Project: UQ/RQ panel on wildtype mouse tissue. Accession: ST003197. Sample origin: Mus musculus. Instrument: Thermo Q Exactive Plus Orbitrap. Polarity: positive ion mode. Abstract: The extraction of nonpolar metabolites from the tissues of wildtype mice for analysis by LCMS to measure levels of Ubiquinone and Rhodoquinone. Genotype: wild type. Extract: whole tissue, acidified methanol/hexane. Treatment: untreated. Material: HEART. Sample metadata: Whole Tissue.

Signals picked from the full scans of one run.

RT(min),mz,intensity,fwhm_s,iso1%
0.84,841.574,1.5e4,15,-
0.84,876.534,1.4e4,3,-
0.84,779.570,1.2e4,8,-
0.85,931.531,1.5e4,9,-
0.86,841.573,1.7e4,15,-
0.86,902.585,1.4e4,1,-
0.86,886.547,1.3e4,52,-
0.87,830.524,1.2e4,1,-
0.87,764.511,1.7e4,7,-
0.88,817.715,1.8e4,3,-
0.88,781.583,1.1e4,17,-
0.88,619.520,1.2e4,2,-
0.89,688.581,1.4e4,2,-
0.89,881.593,1.4e4,2,-
0.89,839.565,1.1e4,4,-
0.90,902.571,1.1e4,4,-
0.91,902.581,1.5e4,2,-
0.91,753.537,1.2e4,1,-
0.92,709.496,2.4e4,2,31
0.92,907.594,1.1e4,9,-
0.92,764.512,1.7e4,3,-
0.93,845.677,1.1e4,7,-
0.93,630.547,1.5e4,2,-
0.93,774.537,1.3e4,1,-
0.94,811.608,1.6e4,9,-
0.94,881.592,1.3e4,2,-
0.94,902.566,1.2e4,1,-
0.95,820.588,1.6e4,12,-
0.95,858.522,1.3e4,8,-
0.95,779.573,1.1e4,10,-
0.96,748.532,1.4e4,1,-
0.96,830.527,1.1e4,5,-
0.96,876.527,1.4e4,15,-
0.98,601.523,2.0e4,20,-
0.98,819.590,2.2e4,24,-
0.99,732.550,1.9e4,5,-
1.00,858.523,1.2e4,19,-
1.00,931.531,1.1e4,2,-
1.00,764.529,1.2e4,1,-
1.00,764.513,1.7e4,5,-
1.00,881.601,1.6e4,3,-
1.02,722.507,1.3e4,8,-
1.03,816.560,1.9e4,59,-
1.03,688.521,1.7e4,5,-
1.03,749.533,1.3e4,21,-
1.03,752.552,1.7e4,10,-
1.03,610.184,1.3e4,101,-
1.04,817.715,1.7e4,14,-
1.04,748.526,1.4e4,1,-
1.05,772.586,1.2e4,23,-
1.05,902.581,1.5e4,4,-
1.05,820.588,1.4e4,6,-
1.05,931.516,1.3e4,1,-
1.05,748.540,1.2e4,3,-
1.06,601.516,1.6e4,6,-
1.06,860.527,1.1e4,7,-
1.06,600.467,2.2e4,4,-
1.07,811.605,1.5e4,3,-
1.07,774.555,1.2e4,7,-
1.07,903.576,1.1e4,9,-
1.07,864.567,1.5e4,41,-
1.07,942.489,1.2e4,23,-
1.07,830.520,1.2e4,6,-
1.09,882.604,1.1e4,7,-
1.09,870.698,1.6e4,20,-
1.10,902.574,1.3e4,5,-
1.11,764.511,1.5e4,5,-
1.11,881.588,1.4e4,2,-
1.11,748.524,1.3e4,1,-
1.11,811.609,1.5e4,3,-
1.12,801.680,1.3e4,39,-
1.12,764.527,1.2e4,3,-
1.13,748.540,1.1e4,2,-
1.13,860.528,1.1e4,3,-
1.13,702.538,2.1e4,5,-
1.14,845.690,1.3e4,2,-
1.15,732.557,1.5e4,10,-
1.15,703.541,1.2e4,4,-
1.15,830.524,1.1e4,2,-
1.15,833.593,1.9e4,33,-
1.15,811.611,1.6e4,4,-
1.16,845.679,1.2e4,6,-
1.16,931.531,1.1e4,5,-
1.16,764.509,1.4e4,1,-
1.16,854.568,1.1e4,5,-
1.17,658.511,2.3e4,3,40
1.17,881.588,1.1e4,1,-
1.17,748.536,1.4e4,2,-
1.17,870.700,1.7e4,5,-
1.18,907.606,1.3e4,2,-
1.20,601.523,1.7e4,16,-
1.21,902.572,1.3e4,20,-
1.21,876.521,1.5e4,13,-
1.22,931.540,1.2e4,2,-
1.22,881.606,1.4e4,4,-
1.23,764.525,1.4e4,3,-
1.23,860.526,1.2e4,12,-
1.23,749.533,1.3e4,16,-
1.23,820.587,1.6e4,16,-
1.24,764.513,1.3e4,1,-
1.24,845.677,1.1e4,8,-
1.24,854.569,1.2e4,5,-
1.25,817.716,1.5e4,1,-
1.25,752.555,1.8e4,22,-
1.26,830.514,1.1e4,4,67
1.27,764.511,1.4e4,1,-
1.28,881.604,1.5e4,3,-
1.28,772.585,1.4e4,16,-
1.28,830.527,1.1e4,2,-
1.29,653.546,2.2e4,93,43
1.29,931.532,1.2e4,5,-
1.30,907.612,1.2e4,2,-
1.31,817.697,1.3e4,3,-
1.31,748.541,1.2e4,14,-
1.31,931.523,1.5e4,4,-
1.31,817.715,1.7e4,7,-
1.31,870.701,1.5e4,6,-
1.32,854.566,1.2e4,13,-
1.34,907.597,1.2e4,8,-
1.34,839.559,1.2e4,51,-
1.35,817.699,1.1e4,2,-
1.36,881.604,1.4e4,3,-
1.38,870.699,1.5e4,4,-
1.38,716.546,1.4e4,3,45
1.39,759.579,2.6e4,1,-
1.41,881.606,1.3e4,1,-
1.41,811.603,1.2e4,1,-
1.42,672.526,1.6e4,8,-
1.42,912.564,1.1e4,3,-
1.43,817.698,1.1e4,2,-
1.43,778.576,1.6e4,2,-
1.44,858.522,1.2e4,16,-
1.44,841.573,1.6e4,29,-
1.46,830.528,1.2e4,2,-
1.46,752.559,1.7e4,2,-
1.47,764.526,1.4e4,13,-
1.48,931.531,1.3e4,17,-
1.48,722.508,1.1e4,5,-
1.49,876.527,1.1e4,7,-
1.50,601.522,1.6e4,15,-
1.52,752.554,1.6e4,8,47
1.52,845.678,1.3e4,14,-
1.53,813.698,2.6e4,4,-
1.53,817.717,1.8e4,8,-
1.53,828.545,1.7e4,43,-
1.53,870.699,1.5e4,7,-
1.53,772.585,1.3e4,17,45
1.53,811.610,1.6e4,10,-
1.53,745.560,1.1e4,9,-
1.56,748.539,1.1e4,7,-
1.56,830.553,1.3e4,2,-
1.57,881.591,1.4e4,13,-
1.58,774.579,1.1e4,6,-
1.59,601.527,1.7e4,1,-
1.59,870.697,1.6e4,23,-
1.60,885.548,1.7e4,19,-
1.61,781.585,1.2e4,34,-
1.61,845.688,1.3e4,2,-
1.61,801.685,1.2e4,1,-
1.62,730.569,1.5e4,15,-
1.62,902.569,1.2e4,6,-
1.62,830.571,1.4e4,1,-
1.62,811.613,1.6e4,2,-
1.63,890.579,1.3e4,10,-
1.63,817.717,1.7e4,12,-
1.64,752.544,1.5e4,1,52
1.64,864.566,1.1e4,1,-
1.65,801.681,1.2e4,15,-
1.65,616.177,1.3e4,7,-
1.66,830.559,1.4e4,6,-
1.66,876.534,1.1e4,2,-
1.67,833.593,1.8e4,41,-
1.67,764.526,1.4e4,14,-
1.67,942.486,1.1e4,14,-
1.67,931.530,1.2e4,21,-
1.69,907.599,1.1e4,6,-
1.70,846.627,1.4e4,60,-
1.71,811.606,1.8e4,4,-
1.71,747.578,1.6e4,9,-
1.72,601.521,1.7e4,8,-
1.74,902.571,1.2e4,58,-
1.74,860.527,1.2e4,9,76
1.74,907.612,1.2e4,2,-
1.75,944.484,1.1e4,5,-
1.75,811.606,1.5e4,10,-
1.75,752.549,1.4e4,4,-
1.75,890.577,1.2e4,3,-
1.76,876.525,1.2e4,7,-
1.76,830.557,1.5e4,1,-
1.77,926.516,1.8e4,18,-
1.77,816.565,1.7e4,11,-
1.80,881.597,1.1e4,1,-
1.81,845.678,1.2e4,25,-
1.82,764.519,1.1e4,3,-
1.82,781.584,1.1e4,7,-
1.84,771.563,1.5e4,25,-
1.84,752.547,1.3e4,4,-
1.85,752.558,1.5e4,4,-
1.85,833.587,1.4e4,2,-
1.86,816.553,1.4e4,2,-
1.87,907.618,1.4e4,3,-
1.88,820.590,1.8e4,49,-
1.88,828.549,1.5e4,2,-
1.88,839.559,1.5e4,17,-
1.90,747.578,1.7e4,6,-
1.90,752.555,1.4e4,1,-
1.90,881.608,1.3e4,2,-
1.90,817.699,1.2e4,2,-
1.91,881.589,1.2e4,17,-
1.93,811.616,1.6e4,2,-
1.93,885.549,1.6e4,13,-
1.95,601.519,1.5e4,13,-
1.96,752.551,1.5e4,9,-
1.96,693.524,1.1e4,20,-
1.98,811.609,1.5e4,4,-
1.99,833.586,1.5e4,2,-
1.99,601.522,1.6e4,6,-
2.00,858.522,1.3e4,33,-
2.01,870.706,1.3e4,1,-
2.01,870.695,1.3e4,4,-
2.02,813.690,2.5e4,2,-
2.02,907.620,1.5e4,1,-
2.02,747.577,1.7e4,46,-
2.02,820.598,1.5e4,1,-
2.03,817.718,1.7e4,12,-
2.03,864.566,1.4e4,27,-
2.04,870.704,1.4e4,5,-
2.05,811.598,1.4e4,1,-
2.06,816.567,1.7e4,9,-
2.06,767.553,1.2e4,28,-
2.06,771.561,1.2e4,11,-
2.06,907.617,1.4e4,4,-
2.07,752.557,1.3e4,2,-
2.07,764.520,1.2e4,3,-
2.07,722.508,1.1e4,9,-
2.08,747.573,1.2e4,3,-
2.08,811.610,1.7e4,10,-
2.09,781.585,1.4e4,19,-
2.09,816.553,1.5e4,1,-
2.09,870.693,1.1e4,4,-
2.11,859.530,1.4e4,19,70
2.14,801.681,1.3e4,20,-
2.16,601.520,1.6e4,11,-
2.16,890.579,1.4e4,17,-
2.19,859.529,1.4e4,14,-
2.19,870.698,1.7e4,23,-
2.19,752.548,1.4e4,8,-
2.21,845.678,1.2e4,18,-
2.22,731.596,1.1e4,2,-
2.23,907.619,1.2e4,1,-
2.23,772.585,1.2e4,22,-
2.24,781.585,1.5e4,18,-
2.26,907.597,1.2e4,1,-
2.26,801.682,1.1e4,13,-
2.27,811.611,1.7e4,3,-
2.27,816.570,1.6e4,25,-
2.29,601.524,1.7e4,8,-
2.31,817.719,1.7e4,2,-
2.31,771.562,1.2e4,17,-
2.33,752.545,1.2e4,5,-
2.34,758.223,1.8e4,130,-
2.34,907.613,1.3e4,2,-
2.34,839.560,1.3e4,21,-
2.36,785.588,1.9e4,29,-
2.37,846.627,1.3e4,35,-
2.38,752.544,1.2e4,4,-
2.43,811.606,1.5e4,8,-
2.46,601.523,1.6e4,10,-
2.47,845.677,1.1e4,8,-
2.47,747.583,1.2e4,1,-
2.47,839.549,1.1e4,2,-
2.48,881.591,1.3e4,54,-
2.49,730.571,1.5e4,29,-
2.49,811.607,1.3e4,4,-
2.50,752.550,1.5e4,14,-
2.51,601.522,1.7e4,10,-
2.51,870.707,1.3e4,1,-
2.53,907.614,1.3e4,3,-
2.55,801.680,1.1e4,11,-
2.58,781.584,1.3e4,16,-
2.58,811.607,1.6e4,8,-
2.60,864.566,1.3e4,5,-
2.62,772.585,1.1e4,4,-
2.62,839.560,1.3e4,44,-
2.62,816.572,1.4e4,11,-
2.64,752.557,1.4e4,3,-
2.64,931.530,1.1e4,27,-
2.64,907.598,1.2e4,2,-
2.66,811.615,1.2e4,2,-
2.68,708.503,2.1e4,54,-
2.69,845.678,1.3e4,19,-
2.69,752.547,1.2e4,5,-
2.70,828.544,1.3e4,29,-
2.71,796.574,1.4e4,2,-
2.72,870.698,1.6e4,16,-
2.72,730.575,1.4e4,2,-
2.72,870.706,1.2e4,2,-
2.72,817.700,1.1e4,1,-
2.74,601.523,1.8e4,12,-
2.75,882.603,1.1e4,17,-
2.76,796.577,1.5e4,1,-
2.76,811.609,1.5e4,11,-
2.76,747.575,1.4e4,13,-
2.76,772.585,1.1e4,29,-
2.80,816.573,1.4e4,7,-
2.82,907.607,1.3e4,1,-
2.86,752.553,1.6e4,22,-
2.87,911.556,1.8e4,68,-
2.89,870.694,1.4e4,1,-
2.89,816.574,1.3e4,6,-
2.89,811.611,1.4e4,2,-
2.91,870.695,1.5e4,3,-
2.91,811.605,1.4e4,6,-
2.94,846.622,1.2e4,4,-
2.96,864.566,1.2e4,64,-
2.96,931.529,1.1e4,21,-
2.97,870.704,1.4e4,3,-
2.97,846.629,1.2e4,1,-
3.08,886.549,1.1e4,19,-
3.11,781.584,1.3e4,30,-
3.11,845.677,1.1e4,36,-
3.35,846.619,1.4e4,9,-
3.41,870.700,1.5e4,32,-
3.43,781.580,1.3e4,30,-
3.54,870.696,1.3e4,6,-
3.54,845.691,1.1e4,4,-
3.65,752.552,1.4e4,28,-
3.67,845.694,1.2e4,9,-
3.72,902.571,1.2e4,36,-
3.78,839.558,1.5e4,33,-
3.82,859.530,1.5e4,102,-
3.86,890.580,1.4e4,25,-
3.87,902.589,1.4e4,5,-
3.88,630.550,2.1e4,16,-
3.88,885.547,1.9e4,93,-
3.88,772.585,1.5e4,6,-
3.88,774.585,1.3e4,5,-
3.88,748.541,1.1e4,6,-
3.89,601.523,1.7e4,65,-
3.90,821.588,1.5e4,10,-
3.90,721.558,1.1e4,5,-
3.90,881.590,1.1e4,44,-
3.91,902.571,1.9e4,10,-
3.91,655.565,1.1e4,18,-
3.91,600.474,1.1e4,8,-
3.92,625.520,2.9e4,17,-
3.92,880.598,2.2e4,68,-
3.92,828.538,1.7e4,17,54
3.92,753.551,1.4e4,9,-
3.92,864.566,1.2e4,14,-
3.92,865.573,1.2e4,7,-
3.92,892.660,1.1e4,9,-
3.92,876.553,1.1e4,15,-
3.93,882.603,1.4e4,16,-
3.95,816.577,2.5e4,15,-
3.95,801.678,1.5e4,10,-
3.95,854.572,1.4e4,12,-
3.95,800.622,1.2e4,10,-
3.95,660.488,1.2e4,9,-
3.95,874.651,1.2e4,12,-
3.96,846.613,1.9e4,3,-
3.96,801.692,1.8e4,7,-
3.96,743.543,1.3e4,3,-
3.97,814.669,2.6e4,18,-
3.98,842.565,1.1e4,11,-
3.98,606.464,1.1e4,4,-
3.99,833.588,2.3e4,14,-
3.99,751.549,1.8e4,6,-
3.99,694.533,1.1e4,7,-
4.00,749.530,2.3e4,17,-
4.00,892.676,1.7e4,6,-
4.00,701.517,1.3e4,6,-
4.01,772.592,2.7e4,9,-
4.01,900.746,1.4e4,10,-
4.02,748.526,2.6e4,10,-
4.02,652.542,2.4e4,13,-
4.02,725.515,2.3e4,14,-
4.02,821.598,2.1e4,9,-
4.02,762.487,1.9e4,6,36
4.02,902.757,1.8e4,14,-
4.02,714.527,1.8e4,4,-
4.02,626.521,1.7e4,17,-
4.02,894.688,1.2e4,11,-
4.02,822.591,1.2e4,7,-
4.03,754.570,1.9e4,8,-
4.03,719.548,1.9e4,16,-
4.03,736.565,1.7e4,6,-
4.04,703.536,2.6e4,12,68
4.04,774.588,2.3e4,3,-
4.04,675.501,2.2e4,20,62
4.04,826.567,1.1e4,7,-
4.05,750.539,2.5e4,17,-
4.05,724.522,1.9e4,14,-
4.05,721.556,1.4e4,7,-
4.05,670.512,1.3e4,6,-
4.05,954.785,1.2e4,12,-
4.06,767.548,2.8e4,9,-
4.06,772.603,2.5e4,6,-
4.06,728.565,2.3e4,10,-
4.06,731.585,2.2e4,15,-
